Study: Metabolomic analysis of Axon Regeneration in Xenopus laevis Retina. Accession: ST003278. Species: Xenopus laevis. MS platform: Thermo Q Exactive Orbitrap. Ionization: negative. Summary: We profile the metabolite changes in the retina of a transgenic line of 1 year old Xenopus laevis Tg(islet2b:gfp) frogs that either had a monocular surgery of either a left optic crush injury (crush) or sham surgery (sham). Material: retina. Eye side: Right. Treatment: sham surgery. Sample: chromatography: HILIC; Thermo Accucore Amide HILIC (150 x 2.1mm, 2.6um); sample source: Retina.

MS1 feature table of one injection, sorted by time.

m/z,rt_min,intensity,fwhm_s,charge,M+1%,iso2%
308.1716,3.50,8.1e3,17,-,-,-
108.9345,3.50,7.9e3,6,-,-,-
131.0345,3.50,7.4e3,15,-,-,-
231.8293,3.50,7.3e3,7,-,-,-
484.2645,3.50,7.1e3,14,-,-,-
309.0668,3.50,6.0e3,8,-,-,-
170.8702,3.52,1.1e5,5,-,-,-
128.9586,3.52,7.5e4,6,-,-,-
227.7934,3.52,5.3e4,5,-,-,-
180.9725,3.52,5.2e4,6,-,-,-
142.8957,3.52,4.3e4,12,-,-,-
182.8962,3.52,4.2e4,5,-,-,-
248.9607,3.52,4.0e4,5,-,-,-
185.8652,3.52,3.8e4,6,-,-,-
164.0041,3.52,3.8e4,6,-,-,-
231.9316,3.52,3.0e4,5,-,-,-
277.1309,3.52,2.8e4,4,-,-,-
102.9557,3.52,2.7e4,5,-,-,-
159.8780,3.52,2.7e4,5,-,-,-
118.0135,3.52,2.5e4,5,-,-,-
216.8769,3.52,2.3e4,7,-,-,-
98.9057,3.52,2.2e4,5,-,-,-
180.8117,3.52,2.2e4,5,-,-,-
222.8297,3.52,2.2e4,4,-,-,-
263.1153,3.52,2.1e4,5,-,-,-
208.8265,3.52,2.1e4,7,-,-,-
118.9298,3.52,2.1e4,7,-,-,-
107.9847,3.52,1.9e4,6,-,-,-
236.0807,3.52,1.8e4,5,-,-,-
248.8873,3.52,1.8e4,6,-,-,-
257.0467,3.52,1.7e4,5,-,-,-
302.0286,3.52,1.7e4,9,-,-,-
126.8800,3.52,1.6e4,5,-,-,-
88.0028,3.52,1.6e4,18,-,-,-
210.8236,3.52,1.5e4,7,-,-,-
146.9075,3.52,1.5e4,5,-,-,-
240.8554,3.52,1.4e4,5,-,-,-
196.9466,3.52,1.3e4,7,-,-,-
161.8750,3.52,1.3e4,7,-,-,-
140.9119,3.52,1.3e4,8,-,-,-
789.4938,3.52,1.3e4,5,-,-,-
192.0509,3.52,1.2e4,10,-,-,-
245.7928,3.52,1.1e4,5,-,-,-
197.8894,3.52,1.1e4,9,-,-,-
87.7201,3.52,1.1e4,4,-,-,-
183.9197,3.52,9.9e3,6,-,-,-
243.7959,3.52,8.7e3,7,-,-,-
163.9075,3.52,8.1e3,6,-,-,-
146.8910,3.52,7.9e3,12,-,-,-
498.2803,3.52,7.2e3,26,-,-,-
75.0075,3.52,7.2e3,6,-,-,-
87.7230,3.52,7.1e3,14,-,-,-
87.7180,3.52,6.5e3,13,-,-,-
87.7209,3.54,6.7e3,20,-,-,-
92.0059,3.62,1.2e5,6,-,-,-
173.0845,3.62,8.9e4,6,-,-,-
224.8033,3.62,2.7e4,6,-,-,-
91.0095,3.62,8.7e3,19,-,-,-
87.7273,3.64,1.0e4,12,-,-,-
157.0632,3.64,7.9e3,5,-,-,-
227.7936,3.68,1.0e5,7,1,12,15
105.0182,3.68,7.5e4,6,-,-,-
309.9587,3.68,6.9e4,7,-,-,-
107.9927,3.68,6.3e4,8,-,-,-
232.1092,3.68,6.1e4,10,-,-,-
132.8696,3.68,5.9e4,6,-,-,-
383.1577,3.68,5.6e4,10,-,-,-
118.0136,3.68,3.9e4,7,-,-,-
244.8069,3.68,2.8e4,8,-,-,-
172.0938,3.68,2.6e4,8,-,-,-
246.8050,3.68,2.5e4,5,-,-,-
180.8130,3.68,1.9e4,10,-,-,-
199.8094,3.68,1.9e4,7,-,-,-
144.8941,3.68,1.9e4,9,-,-,-
312.7315,3.68,1.9e4,4,-,-,-
267.7484,3.68,1.9e4,7,-,-,-
308.9646,3.68,1.7e4,8,-,-,-
132.8711,3.68,1.5e4,8,-,-,-
144.8928,3.68,1.4e4,7,-,-,-
314.7294,3.68,1.2e4,7,-,-,-
232.7642,3.68,1.2e4,7,-,-,-
222.8112,3.68,1.1e4,12,-,-,-
182.8100,3.68,1.1e4,12,-,-,-
190.0037,3.68,1.1e4,12,-,-,-
339.2002,3.68,9.3e3,27,-,-,-
87.7259,3.68,9.2e3,10,-,-,-
163.9075,3.68,8.4e3,16,-,-,-
211.0585,3.68,8.0e3,26,-,-,-
237.0885,3.68,7.5e3,12,-,-,-
100.9039,3.68,6.6e3,15,-,-,-
215.8683,3.68,6.2e3,12,-,-,-
125.8720,3.68,6.0e3,10,-,-,-
144.9909,3.69,1.0e5,32,-,-,-
148.9515,3.69,1.8e4,6,-,-,-
169.8329,3.69,1.8e4,9,-,-,-
213.9823,3.69,1.5e4,43,-,-,-
117.0183,3.69,1.2e4,22,-,-,-
130.9916,3.69,9.6e3,12,-,-,-
91.8756,3.69,8.6e3,5,-,-,-
226.9783,3.69,7.3e3,14,-,-,-
171.8310,3.69,7.2e3,17,-,-,-
209.0039,3.69,7.1e3,37,-,-,-
297.1533,3.69,7.1e3,12,-,-,-
172.1018,3.69,6.0e3,9,-,-,-
309.0670,3.71,1.0e4,9,-,-,-
178.8150,3.73,1.2e5,7,-,-,-
146.9379,3.73,1.1e5,6,-,-,-
148.0066,3.73,1.1e5,6,-,-,-
180.9727,3.73,1.1e5,4,-,-,-
172.0913,3.73,1.1e5,6,-,-,-
174.0942,3.73,1.1e5,6,-,-,-
163.8389,3.73,1.1e5,4,-,-,-
135.9702,3.73,1.0e5,6,-,-,-
172.0837,3.73,9.9e4,4,-,-,-
209.8337,3.73,9.5e4,4,-,-,-
186.0016,3.73,9.4e4,6,-,-,-
219.8554,3.73,9.3e4,4,-,-,-
214.8798,3.73,9.0e4,6,-,-,-
125.8982,3.73,9.0e4,7,1,12,57
221.8525,3.73,8.9e4,4,-,-,-
182.8963,3.73,8.8e4,4,-,-,-
176.8168,3.73,8.5e4,6,-,-,-
155.9699,3.73,8.5e4,4,-,-,-
185.8654,3.73,7.4e4,4,-,-,-
257.8196,3.73,7.3e4,6,-,-,-
255.8224,3.73,7.2e4,6,-,-,-
345.1841,3.73,7.0e4,4,-,-,-
248.9609,3.73,6.8e4,5,-,-,-
179.9024,3.73,6.6e4,4,-,-,-
156.0560,3.73,6.4e4,6,1,10,-
206.0126,3.73,6.3e4,6,-,-,-
204.9439,3.73,5.7e4,4,-,-,-
142.8958,3.73,5.3e4,7,-,-,-
126.8801,3.73,5.1e4,4,-,-,-
250.1119,3.73,4.8e4,7,-,-,-
284.0814,3.73,4.8e4,4,-,-,-
129.9750,3.73,4.7e4,5,-,-,-
270.0657,3.73,4.6e4,6,-,-,-
102.9558,3.73,4.6e4,4,-,-,-
159.8781,3.73,4.4e4,4,-,-,-
228.9940,3.73,4.3e4,10,-,-,-
293.0898,3.73,4.0e4,4,-,-,-
241.7580,3.73,4.0e4,9,-,-,-
236.0960,3.73,3.8e4,22,-,-,-
213.8028,3.73,3.7e4,4,-,-,-
439.6851,3.73,3.6e4,4,-,-,-
220.8142,3.73,3.6e4,7,-,-,-
222.8298,3.73,3.4e4,4,-,-,-
141.8673,3.73,3.3e4,4,-,-,-
226.8015,3.73,3.3e4,7,-,-,-
257.0470,3.73,3.3e4,4,-,-,-
218.8170,3.73,3.2e4,7,-,-,-
179.8415,3.73,3.2e4,5,-,-,-
169.8736,3.73,3.2e4,4,-,-,-
443.6792,3.73,3.1e4,4,-,-,-
224.8269,3.73,3.1e4,4,-,-,-
258.9163,3.73,3.0e4,8,-,-,-
188.9328,3.73,2.9e4,4,-,-,-
239.7605,3.73,2.9e4,6,-,-,-
231.0712,3.73,2.9e4,5,-,-,-
161.8752,3.73,2.9e4,4,-,-,-
231.9318,3.73,2.9e4,6,-,-,-
249.0997,3.73,2.8e4,4,-,-,-
216.8769,3.73,2.8e4,8,-,-,-
145.9410,3.73,2.8e4,6,-,-,-
159.8595,3.73,2.8e4,5,-,-,-
177.8442,3.73,2.8e4,6,-,-,-
208.8266,3.73,2.8e4,6,-,-,-
159.8446,3.73,2.7e4,6,-,-,-
143.8643,3.73,2.5e4,10,-,-,-
172.0646,3.73,2.4e4,8,-,-,-
210.8237,3.73,2.4e4,6,-,-,-
171.8705,3.73,2.4e4,6,-,-,-
174.8644,3.73,2.4e4,6,-,-,-
161.8492,3.73,2.3e4,8,-,-,-
248.8874,3.73,2.3e4,6,-,-,-
107.9847,3.73,2.2e4,8,-,-,-
211.8057,3.73,2.2e4,6,-,-,-
181.8995,3.73,2.1e4,6,-,-,-
130.9558,3.73,2.1e4,7,-,-,-
172.1478,3.73,2.0e4,5,-,-,-
172.1097,3.73,2.0e4,5,-,-,-
178.9037,3.73,1.9e4,7,-,-,-
325.1847,3.73,1.9e4,15,-,-,-
209.0615,3.73,1.9e4,9,-,-,-
104.9529,3.73,1.8e4,5,-,-,-
336.8595,3.73,1.8e4,5,-,-,-
437.6882,3.73,1.8e4,6,-,-,-
203.8442,3.73,1.8e4,9,-,-,-
238.8583,3.73,1.7e4,6,-,-,-
226.8239,3.73,1.7e4,10,-,-,-
172.0275,3.73,1.7e4,3,-,-,-
89.0233,3.73,1.6e4,6,-,-,-
183.8479,3.73,1.6e4,6,-,-,-
194.9150,3.73,1.6e4,9,-,-,-
92.9269,3.73,1.6e4,6,-,-,-
203.9470,3.73,1.5e4,7,-,-,-
210.0712,3.73,1.5e4,6,-,-,-
215.7997,3.73,1.5e4,6,-,-,-
162.8346,3.73,1.5e4,9,-,-,-
238.0932,3.73,1.5e4,6,-,-,-
131.9893,3.73,1.4e4,12,-,-,-
252.0144,3.73,1.3e4,12,-,-,-
199.7993,3.73,1.3e4,4,-,-,-
182.0221,3.73,1.3e4,8,-,-,-
119.9461,3.73,1.3e4,8,-,-,-
240.8555,3.73,1.3e4,6,-,-,-
384.1611,3.73,1.2e4,9,-,-,-
194.9240,3.73,1.2e4,8,-,-,-
181.8382,3.73,1.2e4,10,-,-,-
288.0879,3.73,1.1e4,9,-,-,-
207.9183,3.73,1.1e4,9,-,-,-
245.7526,3.73,1.0e4,12,-,-,-
436.0719,3.73,1.0e4,7,-,-,-
211.8308,3.73,1.0e4,7,-,-,-
168.8749,3.73,9.6e3,8,-,-,-
210.8838,3.73,9.5e3,14,-,-,-
337.9959,3.73,9.1e3,10,-,-,-
325.8336,3.73,9.0e3,7,-,-,-
183.9199,3.73,8.7e3,4,-,-,-
159.8662,3.73,8.6e3,23,-,-,-
75.0075,3.73,8.3e3,6,-,-,-
100.9027,3.73,7.9e3,6,-,-,-
152.9248,3.73,7.7e3,7,-,-,-
140.9853,3.73,7.4e3,6,-,-,-
275.8247,3.73,7.3e3,9,-,-,-
311.9561,3.73,7.3e3,13,-,-,-
269.7464,3.73,7.1e3,5,-,-,-
117.0197,3.73,7.0e3,4,-,-,-
245.9475,3.73,6.9e3,15,-,-,-
212.8209,3.73,6.8e3,7,-,-,-
145.0499,3.73,6.8e3,4,-,-,-
504.7115,3.73,6.7e3,6,-,-,-
300.0009,3.73,6.6e3,6,-,-,-
109.9818,3.73,6.3e3,7,-,-,-
177.8649,3.75,1.9e4,36,-,-,-
139.8961,3.75,9.1e3,19,-,-,-
181.8602,3.75,6.1e3,12,-,-,-
91.0007,3.76,4.5e4,6,-,-,-
105.0182,3.83,8.1e4,3,-,-,-
107.9927,3.83,6.5e4,13,-,-,-
223.8493,3.83,9.1e3,4,-,-,-
312.7316,3.87,8.7e3,7,-,-,-
165.0005,3.88,9.3e4,15,1,2,-
134.8666,3.88,6.7e4,5,-,-,-
172.0904,3.88,4.4e4,13,-,-,-
139.0011,3.88,4.3e4,13,-,-,-
105.9593,3.88,4.1e4,12,-,-,-
164.0040,3.88,2.8e4,5,-,-,-
172.0821,3.88,2.7e4,5,-,-,-
218.8170,3.88,2.4e4,7,-,-,-
118.0135,3.88,1.9e4,7,-,-,-
188.9327,3.88,1.8e4,7,-,-,-
135.0190,3.88,1.5e4,12,-,-,-
249.0995,3.88,1.5e4,20,-,-,-
210.8235,3.88,1.4e4,7,-,-,-
172.0945,3.88,1.1e4,7,-,-,-
112.9817,3.88,1.1e4,5,-,-,-
130.9557,3.88,1.1e4,8,-,-,-
68.9945,3.90,5.7e4,13,-,-,-
309.1017,3.90,1.1e4,5,-,-,-
177.8649,3.94,1.6e4,3,-,-,-
91.0118,3.94,6.4e3,12,-,-,-
196.8110,3.97,1.2e5,6,1,9,-
128.9586,3.97,1.1e5,4,-,-,-
163.8388,3.97,8.4e4,5,-,-,-
172.8672,3.97,8.0e4,5,-,-,-
191.8547,3.97,7.9e4,5,-,-,-
180.9725,3.97,7.8e4,4,-,-,-
179.9022,3.97,7.4e4,5,-,-,-
159.8687,3.97,6.8e4,14,-,-,-
224.8034,3.97,6.5e4,6,-,-,-
135.9700,3.97,6.4e4,4,-,-,-
209.8335,3.97,6.2e4,4,-,-,-
221.8523,3.97,6.0e4,4,-,-,-
176.8168,3.97,5.9e4,6,-,-,-
255.8223,3.97,5.9e4,5,-,-,-
185.8652,3.97,5.4e4,5,-,-,-
257.8194,3.97,5.3e4,5,-,-,-
309.9587,3.97,5.2e4,5,-,-,-
259.0501,3.97,5.2e4,5,-,-,-
219.8551,3.97,5.1e4,4,-,-,-
248.9607,3.97,4.7e4,4,-,-,-
159.8445,3.97,4.4e4,4,-,-,-
158.9778,3.97,4.4e4,5,-,-,-
270.0655,3.97,4.2e4,4,1,15,28
232.1091,3.97,4.2e4,5,-,-,-
260.1407,3.97,4.0e4,5,-,-,-
439.6846,3.97,3.9e4,4,-,-,-
186.0015,3.97,3.6e4,4,-,-,-
169.8734,3.97,3.6e4,5,-,-,-
441.6817,3.97,3.5e4,4,-,-,-
214.8797,3.97,3.4e4,5,-,-,-
345.1837,3.97,3.3e4,4,-,-,-
102.9557,3.97,3.2e4,4,-,-,-
215.1381,3.97,3.2e4,5,-,-,-
171.8704,3.97,2.8e4,5,-,-,-
226.8015,3.97,2.7e4,6,-,-,-
443.6789,3.97,2.5e4,4,-,-,-
126.8800,3.97,2.5e4,4,-,-,-
293.0897,3.97,2.5e4,5,-,-,-
259.8165,3.97,2.5e4,4,-,-,-
316.9483,3.97,2.4e4,5,-,-,-
239.7604,3.97,2.4e4,9,-,-,-
179.8413,3.97,2.3e4,4,-,-,-
213.8026,3.97,2.2e4,5,-,-,-
208.8265,3.97,2.1e4,4,-,-,-
159.8780,3.97,2.1e4,5,-,-,-
143.8643,3.97,2.0e4,5,-,-,-
118.9297,3.97,1.9e4,5,-,-,-
118.0135,3.97,1.9e4,5,-,-,-
219.0906,3.97,1.9e4,6,-,-,-
203.8441,3.97,1.9e4,4,-,-,-
129.9749,3.97,1.9e4,5,-,-,-
202.8022,3.97,1.8e4,5,-,-,-
222.8297,3.97,1.8e4,4,-,-,-
321.1032,3.97,1.8e4,5,-,-,-
157.8623,3.97,1.7e4,5,-,-,-
162.8348,3.97,1.7e4,8,-,-,-
223.8493,3.97,1.7e4,4,-,-,-
231.0710,3.97,1.7e4,4,-,-,-
199.7997,3.97,1.7e4,12,-,-,-
287.0785,3.97,1.7e4,5,-,-,-
177.8442,3.97,1.7e4,5,-,-,-
392.1929,3.97,1.7e4,4,-,-,-
128.8772,3.97,1.6e4,5,-,-,-
238.8582,3.97,1.6e4,5,-,-,-
210.8236,3.97,1.6e4,5,-,-,-
437.6877,3.97,1.6e4,4,-,-,-
161.8750,3.97,1.6e4,7,-,-,-
308.9647,3.97,1.6e4,5,-,-,-
196.9465,3.97,1.5e4,7,-,-,-
159.8593,3.97,1.5e4,5,-,-,-
211.8056,3.97,1.5e4,5,-,-,-
257.0468,3.97,1.5e4,5,-,-,-
300.0315,3.97,1.5e4,4,-,-,-
206.7891,3.97,1.5e4,4,-,-,-
92.9268,3.97,1.5e4,7,-,-,-
199.7994,3.97,1.3e4,15,-,-,-
180.8131,3.97,1.3e4,5,-,-,-
423.2078,3.97,1.2e4,5,-,-,-
216.8768,3.97,1.2e4,5,-,-,-
157.9668,3.97,1.2e4,6,-,-,-
384.1611,3.97,1.1e4,13,-,-,-
215.7996,3.97,1.1e4,6,-,-,-
180.8777,3.97,1.1e4,3,-,-,-
119.9459,3.97,1.0e4,12,-,-,-
240.8554,3.97,1.0e4,5,-,-,-
384.9359,3.97,1.0e4,5,-,-,-
107.9847,3.97,9.7e3,6,-,-,-
135.0749,3.97,9.2e3,6,-,-,-
148.9496,3.97,9.2e3,5,-,-,-
264.9348,3.97,9.1e3,9,-,-,-
89.0232,3.97,8.9e3,9,-,-,-
131.0354,3.97,8.9e3,7,-,-,-
245.7928,3.97,8.7e3,18,-,-,-
335.9987,3.97,8.5e3,5,-,-,-
168.8748,3.97,8.4e3,12,-,-,-
183.8478,3.97,8.3e3,5,-,-,-
302.0287,3.97,8.3e3,6,-,-,-
325.8335,3.97,8.2e3,5,-,-,-
140.9118,3.97,8.1e3,5,-,-,-
276.1105,3.97,8.0e3,9,-,-,-
115.0027,3.97,7.9e3,18,-,-,-
237.8615,3.97,7.8e3,3,-,-,-
395.1761,3.97,7.7e3,6,-,-,-
264.1357,3.97,7.7e3,5,-,-,-
452.6801,3.97,7.5e3,5,-,-,-
467.7158,3.97,7.3e3,6,-,-,-
335.8623,3.97,7.2e3,10,-,-,-
138.0187,3.97,7.1e3,4,-,-,-
311.9559,3.97,6.9e3,23,-,-,-
150.9408,3.97,6.8e3,12,-,-,-
144.0558,3.97,6.6e3,19,-,-,-
248.9734,3.97,6.2e3,5,-,-,-
158.0715,3.97,5.9e3,6,-,-,-
142.8957,3.99,2.8e4,17,-,-,-
141.8672,3.99,1.7e4,6,-,-,-
238.0931,3.99,9.2e3,6,-,-,-
178.9767,4.02,3.5e4,8,-,-,-
134.8615,4.02,2.4e4,4,-,-,-
68.9944,4.06,4.7e4,14,-,-,-
161.8417,4.08,6.9e4,5,-,-,-
159.8686,4.08,5.3e4,5,-,-,-
197.8124,4.08,4.4e4,9,-,-,-
107.9927,4.08,3.0e4,5,-,-,-
159.8444,4.08,2.6e4,5,-,-,-
439.6845,4.08,2.5e4,4,-,-,-
441.6816,4.08,2.3e4,3,-,-,-
172.0922,4.08,2.3e4,5,1,16,-
134.8673,4.08,2.1e4,12,-,-,-
112.9823,4.08,1.4e4,4,-,-,-
130.9557,4.08,1.0e4,9,-,-,-
123.9010,4.09,1.2e5,7,-,-,-
205.8393,4.09,1.2e5,5,-,-,-
381.1605,4.09,1.1e5,4,1,22,34
162.9816,4.09,1.0e5,19,-,-,-
305.9635,4.09,1.0e5,4,-,-,-
307.9611,4.09,8.9e4,4,-,-,-
105.0182,4.09,6.0e4,4,-,-,-
